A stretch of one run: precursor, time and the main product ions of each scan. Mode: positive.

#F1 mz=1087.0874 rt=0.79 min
peakList <- data.frame(mz = c(120.0791, 166.0851, 167.0905, 345.7134, 922.0110, 923.0118, 924.0184),
  intensity = c(7, 20, 6, 4, 100, 28, 5))

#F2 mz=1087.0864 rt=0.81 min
peakList <- data.frame(mz = c(166.0859, 922.0097, 923.0098, 924.0112),
  intensity = c(20, 100, 25, 5))

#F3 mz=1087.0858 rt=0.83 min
peakList <- data.frame(mz = c(166.0859, 922.0089, 923.0120),
  intensity = c(17, 100, 19))

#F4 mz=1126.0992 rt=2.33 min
peakList <- data.frame(mz = c(105.0804, 115.0488, 121.8305, 130.0661, 132.0780, 146.0596, 147.0656, 159.0904, 188.0713, 189.0806, 190.0696, 200.7648, 201.0353, 203.0585, 205.0966, 206.1007, 250.0592, 365.1137, 366.1710, 373.2110, 379.1138, 437.1284, 527.1547, 561.1915, 622.3465, 634.2104, 635.0768, 733.6067, 785.6492, 903.4653, 922.0173, 924.0024, 963.4214, 965.7675, 971.2054, 1092.7292),
  intensity = c(7, 8, 9, 7, 10, 6, 8, 6, 49, 10, 7, 7, 7, 8, 100, 7, 8, 8, 7, 8, 9, 8, 8, 9, 7, 8, 6, 13, 10, 7, 26, 7, 7, 7, 9, 7))

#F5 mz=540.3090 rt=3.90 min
peakList <- data.frame(mz = c(101.0724, 106.0531, 120.0806, 136.0739, 145.1050, 183.1482, 185.1638, 197.1251, 200.1362, 208.1063, 211.1414, 215.1376, 217.1313, 229.1549, 235.1430, 247.1326, 268.2237, 278.0698, 292.1651, 295.1241, 308.1950, 310.1501, 310.2113, 312.2270, 313.2247, 316.1841, 324.2310, 328.2236, 360.1956, 395.2956, 408.2271, 423.2937, 427.1638, 431.3332, 453.2374, 538.3602),
  intensity = c(16, 16, 22, 28, 17, 58, 24, 38, 33, 22, 64, 100, 19, 66, 16, 27, 17, 16, 20, 25, 18, 17, 65, 69, 23, 22, 41, 23, 18, 17, 21, 48, 16, 19, 25, 47))

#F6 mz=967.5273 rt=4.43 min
peakList <- data.frame(mz = c(126.0528, 263.1346, 360.1905, 361.1924, 362.1953, 459.2611, 481.2995, 508.2760, 510.2758, 607.3451, 608.3567),
  intensity = c(5, 5, 100, 17, 4, 7, 5, 10, 4, 12, 10))

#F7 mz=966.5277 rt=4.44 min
peakList <- data.frame(mz = c(263.1388, 360.1902, 361.1934, 409.2112, 459.2564, 480.2769, 508.2751, 607.3481, 608.3434),
  intensity = c(7, 100, 17, 5, 7, 7, 15, 12, 5))

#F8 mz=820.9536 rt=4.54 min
peakList <- data.frame(mz = c(171.1141, 200.1381, 228.1293, 244.1259, 263.1349, 360.1917, 361.1957, 362.1961, 459.2645, 496.3130, 580.2980, 699.8774, 707.3928, 707.8912, 708.3941, 725.4129, 764.4246),
  intensity = c(4, 6, 7, 5, 7, 100, 14, 5, 8, 5, 5, 4, 12, 9, 6, 8, 5))

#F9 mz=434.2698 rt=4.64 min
peakList <- data.frame(mz = c(67.0375, 108.8550, 110.0758, 120.0802, 126.0519, 132.0995, 144.0818, 162.0957, 169.1308, 181.0714, 184.1345, 185.1440, 189.0404, 197.1256, 198.1328, 213.1579, 230.1188, 245.1281, 247.1566, 254.1212, 272.1675, 285.1685, 294.1803, 296.1961, 297.1984, 308.0830, 312.9627, 318.1679, 376.2225, 390.1662, 393.2467, 395.2649, 396.2675, 397.2863, 400.1640, 432.2375),
  intensity = c(11, 12, 14, 13, 18, 23, 15, 11, 19, 14, 12, 14, 13, 31, 30, 16, 18, 17, 13, 12, 12, 13, 23, 100, 30, 15, 12, 12, 27, 12, 17, 96, 22, 13, 13, 13))

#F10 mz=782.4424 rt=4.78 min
peakList <- data.frame(mz = c(129.0998, 132.9842, 159.0925, 171.1063, 194.0726, 218.1410, 229.1569, 245.1304, 248.1171, 252.1761, 275.2789, 310.1732, 314.1831, 372.8345, 375.4146, 376.2237, 400.2197, 408.2412, 409.2178, 428.2215, 441.2318, 460.4615, 472.0424, 473.2767, 474.2832, 475.0359, 508.2799, 534.6847, 536.6401, 566.6357, 572.3376, 586.3669, 683.3991, 687.8444, 727.8833, 733.1057),
  intensity = c(12, 12, 14, 11, 11, 12, 12, 14, 12, 14, 12, 19, 24, 13, 14, 18, 12, 14, 12, 12, 12, 16, 12, 100, 67, 12, 12, 13, 12, 12, 14, 15, 11, 13, 15, 18))

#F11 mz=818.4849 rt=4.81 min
peakList <- data.frame(mz = c(167.1329, 171.9290, 176.0589, 192.1085, 211.1413, 229.1458, 308.0900, 311.1191, 350.1742, 358.1539, 360.1691, 360.2000, 361.2191, 371.2241, 431.1678, 473.2743, 474.2751, 477.3524, 495.2551, 508.6653, 523.8550, 572.3505, 573.3500, 574.3371, 620.3469, 621.3400, 684.9381, 698.5895, 706.2078, 707.7460, 715.4085, 753.4594, 753.8654, 763.9288, 811.9703, 818.4929),
  intensity = c(13, 15, 12, 11, 15, 14, 14, 11, 11, 11, 11, 17, 12, 16, 13, 100, 42, 14, 12, 15, 14, 35, 28, 19, 31, 29, 14, 14, 12, 12, 15, 12, 18, 27, 13, 43))

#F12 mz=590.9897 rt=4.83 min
peakList <- data.frame(mz = c(116.0745, 143.1170, 155.0840, 175.1290, 183.1096, 184.0798, 187.1102, 190.1189, 195.0764, 200.1389, 201.1413, 202.8828, 228.1305, 233.1352, 269.1685, 288.1304, 315.1786, 326.2106, 355.1955, 374.2137, 405.2023, 412.7198, 465.3543, 467.2818, 473.2846, 474.2772, 478.2475, 499.7734, 514.9348, 515.2683, 515.9590, 523.8322, 531.2563, 547.3073),
  intensity = c(13, 13, 17, 18, 42, 13, 18, 18, 15, 100, 24, 17, 15, 13, 14, 16, 18, 13, 14, 14, 16, 13, 18, 15, 13, 13, 16, 13, 16, 15, 20, 13, 13, 13))

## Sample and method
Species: Staphylococcus aureus
Instrument: maXis
Preparation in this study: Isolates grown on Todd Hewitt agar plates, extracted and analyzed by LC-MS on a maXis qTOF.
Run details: medium: Todd Hewitt agar; material: clinical isolate from cystic fibrosis patient
Project: CF Strains Todd Hewitt Agar
MassIVE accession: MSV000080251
